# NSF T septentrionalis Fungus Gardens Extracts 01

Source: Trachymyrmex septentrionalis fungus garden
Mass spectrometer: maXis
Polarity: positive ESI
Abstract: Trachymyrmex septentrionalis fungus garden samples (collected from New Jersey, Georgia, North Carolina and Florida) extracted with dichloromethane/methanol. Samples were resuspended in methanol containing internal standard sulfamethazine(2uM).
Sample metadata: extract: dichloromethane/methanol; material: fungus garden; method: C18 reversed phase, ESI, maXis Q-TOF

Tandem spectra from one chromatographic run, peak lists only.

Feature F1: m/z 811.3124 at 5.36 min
# Large (> 33 %)
425.136
# Medium (8–33 %)
409.171 410.161 426.143
# Small (≤ 8 %)
427.153 427.225 429.137 432.077 465.262 477.062 547.074 650.499 690.944 805.418

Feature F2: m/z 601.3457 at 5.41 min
# Large (> 33 %)
231.053 350.268 466.257
# Medium (8–33 %)
206.024 249.065 250.070 308.257 332.265 333.283 351.270 375.299 430.231 448.251 473.281

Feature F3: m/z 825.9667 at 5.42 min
# Large (> 33 %)
825.963
# Medium (8–33 %)
265.184 313.056 372.089 409.166 411.168 520.094 822.018
# Small (≤ 8 %)
193.093 445.505 476.499 574.402 673.072 806.430

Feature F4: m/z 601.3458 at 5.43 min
# Large (> 33 %)
249.066 350.269
# Medium (8–33 %)
184.037 206.020 308.254 351.269 375.299 430.244 431.244 449.243 466.271 467.255 473.277 475.292

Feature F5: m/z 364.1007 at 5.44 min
# Large (> 33 %)
213.091
# Medium (8–33 %)
165.063 184.021 185.094 196.081 207.991 215.811 229.105 230.106 231.094 262.051 324.090 345.081 345.984

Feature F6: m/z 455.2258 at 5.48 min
# Large (> 33 %)
455.224
# Medium (8–33 %)
190.079 227.054 234.910 236.003 257.135 318.910 318.998 330.794 347.126 453.199
# Small (≤ 8 %)
251.122 266.925 394.275

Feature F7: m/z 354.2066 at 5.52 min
# Large (> 33 %)
213.090 214.124 270.184
# Medium (8–33 %)
166.077 185.088 192.140 195.083 203.005 214.096 215.125 256.959 271.189 295.181 300.846

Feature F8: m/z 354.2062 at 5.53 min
# Large (> 33 %)
213.093 270.183 271.184
# Medium (8–33 %)
182.185 195.088 214.132 224.027 231.148 269.176 293.170 325.142
# Small (≤ 8 %)
177.109 200.840 270.284

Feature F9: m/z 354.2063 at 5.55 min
# Large (> 33 %)
270.183
# Medium (8–33 %)
185.132 187.152 196.949 213.105 214.097 241.122 271.184 295.148 299.140 349.215 352.252 352.293
# Small (≤ 8 %)
352.374

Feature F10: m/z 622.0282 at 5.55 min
# Large (> 33 %)
622.036
# Medium (8–33 %)
249.142 267.096 297.109 304.957 363.111 371.071 394.234 409.183 432.155 464.912 558.008 586.925 603.365

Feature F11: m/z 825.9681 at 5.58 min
# Large (> 33 %)
825.970
# Medium (8–33 %)
274.172 333.031 343.126 451.202 468.228 544.029 553.118 555.138 602.930 609.574 624.214 772.948 823.003

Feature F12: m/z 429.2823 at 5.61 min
# Large (> 33 %)
429.283
# Medium (8–33 %)
269.152 293.165 322.061
# Small (≤ 8 %)
180.001 202.100 222.920 232.081 268.066 285.135 356.158 372.999 387.237 411.214

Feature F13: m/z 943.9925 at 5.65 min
# Large (> 33 %)
943.995
# Medium (8–33 %)
237.152 253.155 338.135 434.954 496.957 505.112 549.196 554.994 555.052 614.902 796.204 808.995 845.924

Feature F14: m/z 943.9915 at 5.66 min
# Large (> 33 %)
943.987
# Medium (8–33 %)
280.163 480.478 519.051 574.949 642.271 660.948 779.325 860.090
# Small (≤ 8 %)
451.507 649.124 681.018 700.427 782.334

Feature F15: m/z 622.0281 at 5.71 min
# Large (> 33 %)
409.180 622.024
# Medium (8–33 %)
199.153 211.039 221.095 247.055 323.193 380.143 389.207 410.181 439.242 471.930 501.124 620.198

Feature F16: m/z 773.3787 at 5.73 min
# Large (> 33 %)
331.130 387.192
# Medium (8–33 %)
275.068 332.133 389.206 409.178
# Small (≤ 8 %)
195.015 353.020 388.017 406.165 490.983 569.023 632.450 771.352

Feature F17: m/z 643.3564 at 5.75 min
# Large (> 33 %)
193.098 206.020 249.067 266.043 284.052 299.253
# Medium (8–33 %)
184.037 219.180 248.031 249.113 250.044 291.070 327.092 539.899

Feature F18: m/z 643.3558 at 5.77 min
# Large (> 33 %)
193.100 206.019 248.037 249.063 284.053 291.075
# Medium (8–33 %)
232.035 246.913 266.039 273.067 293.203 309.088 327.093 448.736

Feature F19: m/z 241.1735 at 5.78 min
# Large (> 33 %)
241.175
# Medium (8–33 %)
164.058 186.027 190.180

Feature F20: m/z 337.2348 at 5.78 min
# Large (> 33 %)
337.236
# Medium (8–33 %)
199.151 255.211 335.218
# Small (≤ 8 %)
224.127 236.155 241.073 276.139 278.996 279.229 280.847 283.129 297.143 319.222

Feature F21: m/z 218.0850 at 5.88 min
# Large (> 33 %)
179.996 204.096

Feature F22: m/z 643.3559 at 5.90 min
# Large (> 33 %)
193.098 206.020 248.032 249.064 266.043 284.053 291.075
# Medium (8–33 %)
168.067 231.057 232.036 273.064 292.073 309.077 327.096

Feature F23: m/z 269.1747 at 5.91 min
# Large (> 33 %)
205.101 215.085
# Medium (8–33 %)
177.130 191.076 193.173 195.136 203.079 209.202 216.085 217.093 219.178 226.039 234.100 245.107

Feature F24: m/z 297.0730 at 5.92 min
# Large (> 33 %)
268.264
# Medium (8–33 %)
214.992 215.981 282.278
# Small (≤ 8 %)
169.973 193.110 197.964 216.981 251.182 268.306 269.281 275.128 295.169

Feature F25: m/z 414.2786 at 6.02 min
# Large (> 33 %)
237.128 315.171
# Medium (8–33 %)
209.132 217.099 238.136 316.174
# Small (≤ 8 %)
175.108 208.195 219.095 263.112 284.315 330.991 359.209 411.179

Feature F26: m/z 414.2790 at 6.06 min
# Large (> 33 %)
237.126 315.174
# Medium (8–33 %)
209.134 238.130 316.177 343.149 359.243
# Small (≤ 8 %)
207.113 231.148 239.135 248.952 286.984 295.166 333.210

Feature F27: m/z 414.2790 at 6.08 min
# Large (> 33 %)
231.117 237.126 315.174
# Medium (8–33 %)
187.148 202.076 209.127 232.983 238.138 245.022 245.095 317.165 329.081 341.128 341.183

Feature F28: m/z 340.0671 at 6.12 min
# Large (> 33 %)
206.007 248.018 280.045 338.281
# Medium (8–33 %)
194.155 207.010 208.007 221.033 221.095 249.027 250.014 256.264 276.013 281.049

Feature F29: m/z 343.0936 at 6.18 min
# Large (> 33 %)
261.016
# Medium (8–33 %)
234.012 262.017 263.009
# Small (≤ 8 %)
228.036 243.002

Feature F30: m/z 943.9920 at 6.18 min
# Large (> 33 %)
944.004
# Medium (8–33 %)
179.030 239.145 372.231 384.157 424.486 496.114 563.186 627.172 664.211 682.982 802.968 819.346 941.503

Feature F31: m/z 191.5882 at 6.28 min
# Large (> 33 %)
191.143
# Small (≤ 8 %)
191.486

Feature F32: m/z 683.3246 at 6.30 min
# Large (> 33 %)
683.324
# Small (≤ 8 %)
303.979 309.191 315.193 357.052 371.161 382.687 409.083 423.264 500.243 519.204 522.224 667.325 668.337

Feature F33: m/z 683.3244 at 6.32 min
# Large (> 33 %)
683.324
# Medium (8–33 %)
282.203 369.199
# Small (≤ 8 %)
274.133 318.202 337.176 345.288 397.668 470.261 523.456 547.009 634.427 667.345 668.327

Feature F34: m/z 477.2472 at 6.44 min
# Large (> 33 %)
397.183 477.244
# Medium (8–33 %)
398.181
# Small (≤ 8 %)
217.009 227.060 257.983 266.924 277.236 337.271 342.894 368.687 395.246 401.250 468.241

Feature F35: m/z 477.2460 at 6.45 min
# Large (> 33 %)
397.183 477.245
# Medium (8–33 %)
398.190
# Small (≤ 8 %)
194.113 233.114 249.180 284.205 345.184 372.131 377.197 379.176 385.150 400.814 474.365

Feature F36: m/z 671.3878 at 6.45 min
# Large (> 33 %)
193.097 206.021 248.033 249.063 266.045 284.055 291.076 438.256
# Medium (8–33 %)
183.119 184.037 267.050 271.168 273.063 420.244

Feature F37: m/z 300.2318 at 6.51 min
# Large (> 33 %)
220.171 300.234
# Medium (8–33 %)
190.119 191.149 192.177 199.147 212.236 223.145 253.208 282.273 287.234
# Small (≤ 8 %)
211.046 255.162 258.181

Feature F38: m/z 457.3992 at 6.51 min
# Large (> 33 %)
380.315 398.324 457.399
# Medium (8–33 %)
208.127 219.174 302.170 308.233 328.951 335.312 343.224 369.210 381.310 391.307 399.323

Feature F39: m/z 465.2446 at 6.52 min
# Large (> 33 %)
465.244
# Medium (8–33 %)
367.262
# Small (≤ 8 %)
191.139 203.100 205.154 252.098 259.103 266.983 270.001 368.264 429.034 431.201 433.305 435.156

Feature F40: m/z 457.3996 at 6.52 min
# Large (> 33 %)
398.325 457.400
# Medium (8–33 %)
187.146 211.135 299.110 341.054 380.312 381.320 384.229 399.326
# Small (≤ 8 %)
317.164 377.226 382.312 409.230

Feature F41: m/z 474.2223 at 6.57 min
# Large (> 33 %)
208.135 375.119
# Medium (8–33 %)
224.074 225.158 251.200 255.115 258.125 275.032 276.013 293.040 307.235 329.147 376.118 426.166

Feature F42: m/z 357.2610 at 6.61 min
# Large (> 33 %)
232.023 357.258
# Medium (8–33 %)
182.117 187.119 191.128 200.141 203.134 248.913 260.017 261.021 265.159 296.290 339.238 355.331

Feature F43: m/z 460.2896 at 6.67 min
# Large (> 33 %)
457.273 458.274
# Medium (8–33 %)
194.128 211.128 245.115 247.158 327.176 376.198 378.219 379.223 393.028 443.266 443.310 444.266

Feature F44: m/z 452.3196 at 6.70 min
# Large (> 33 %)
173.082 217.106 261.130 317.202
# Medium (8–33 %)
180.085 199.090 203.085 218.109 229.141 255.159 262.133 273.173 333.025 353.246

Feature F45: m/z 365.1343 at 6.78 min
# Large (> 33 %)
365.133
# Medium (8–33 %)
179.096 194.962 202.101 209.955 220.123 230.106 234.101 238.251 243.096 263.109 287.156 307.103 340.204

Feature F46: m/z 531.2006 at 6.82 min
# Large (> 33 %)
495.225 531.195
# Medium (8–33 %)
285.096 303.109 413.147 451.328 496.227
# Small (≤ 8 %)
207.084 211.134 229.140 286.103 351.230 487.367 497.221

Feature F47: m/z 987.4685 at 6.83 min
# Large (> 33 %)
531.199
# Medium (8–33 %)
532.204 533.199
# Small (≤ 8 %)
534.199

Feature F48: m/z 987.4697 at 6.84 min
# Large (> 33 %)
531.201 533.199
# Medium (8–33 %)
532.203
# Small (≤ 8 %)
534.199

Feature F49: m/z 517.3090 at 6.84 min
# Large (> 33 %)
211.131 229.145
# Medium (8–33 %)
184.099 211.103 217.194 223.115 230.144 269.121 321.163 327.284 329.226 395.163 515.215 515.395

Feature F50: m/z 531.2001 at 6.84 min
# Large (> 33 %)
495.222 496.226 531.201
# Medium (8–33 %)
248.119 268.170 285.102 303.109 324.228 413.146 414.152 451.323
# Small (≤ 8 %)
185.011 286.100 497.232

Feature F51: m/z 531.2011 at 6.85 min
# Large (> 33 %)
451.326 495.223 531.200
# Medium (8–33 %)
267.091 285.096 303.109 413.150 451.213 496.227
# Small (≤ 8 %)
248.117 317.079 352.234 401.165 454.106

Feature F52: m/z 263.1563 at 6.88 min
# Large (> 33 %)
207.094 263.156
# Medium (8–33 %)
208.094 261.163
# Small (≤ 8 %)
193.097 204.092 206.102 221.099 244.122 246.150 247.208 261.204

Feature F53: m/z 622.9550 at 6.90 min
# Large (> 33 %)
322.971
# Medium (8–33 %)
321.182 321.237 323.976 324.964
# Small (≤ 8 %)
216.090 231.116 272.066 292.229 322.245 323.202 426.184 440.271 451.011

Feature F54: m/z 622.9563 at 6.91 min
# Large (> 33 %)
322.972
# Medium (8–33 %)
321.183 321.231 323.975 324.975 325.212
# Small (≤ 8 %)
322.243 328.217 337.137 362.157 367.882 386.708 485.173 620.323

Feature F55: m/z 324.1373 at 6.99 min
# Large (> 33 %)
324.137
# Medium (8–33 %)
308.295
# Small (≤ 8 %)
171.060 192.091 229.103 263.136 270.225 277.101 289.163 296.213 305.231 306.275 307.197

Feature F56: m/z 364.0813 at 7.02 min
# Large (> 33 %)
260.018 286.031 364.079
# Medium (8–33 %)
196.081 198.101 207.010 225.201 228.089 229.097 231.109 244.114 249.187 250.138 268.085

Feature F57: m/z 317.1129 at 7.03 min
# Large (> 33 %)
260.018
# Medium (8–33 %)
226.252 253.201 261.022 297.062
# Small (≤ 8 %)
197.131 204.020 204.050 216.126 232.139 255.215 261.050 275.143 285.111

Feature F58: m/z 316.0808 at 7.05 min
# Large (> 33 %)
260.018 316.079
# Medium (8–33 %)
168.000 171.101 185.126 233.187 239.239 254.243 261.023 262.026 293.159 314.282
# Small (≤ 8 %)
165.980 226.250

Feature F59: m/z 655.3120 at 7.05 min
# Large (> 33 %)
313.122 369.180 543.189 599.244
# Medium (8–33 %)
233.170 283.111 331.130 370.184 403.161 487.124 544.182 600.260 601.250 655.309

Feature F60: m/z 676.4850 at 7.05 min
# Large (> 33 %)
535.471
# Medium (8–33 %)
299.259 300.264 353.179 409.170 423.251 504.237 523.469 535.523 536.466 621.254 622.225 673.397 674.375
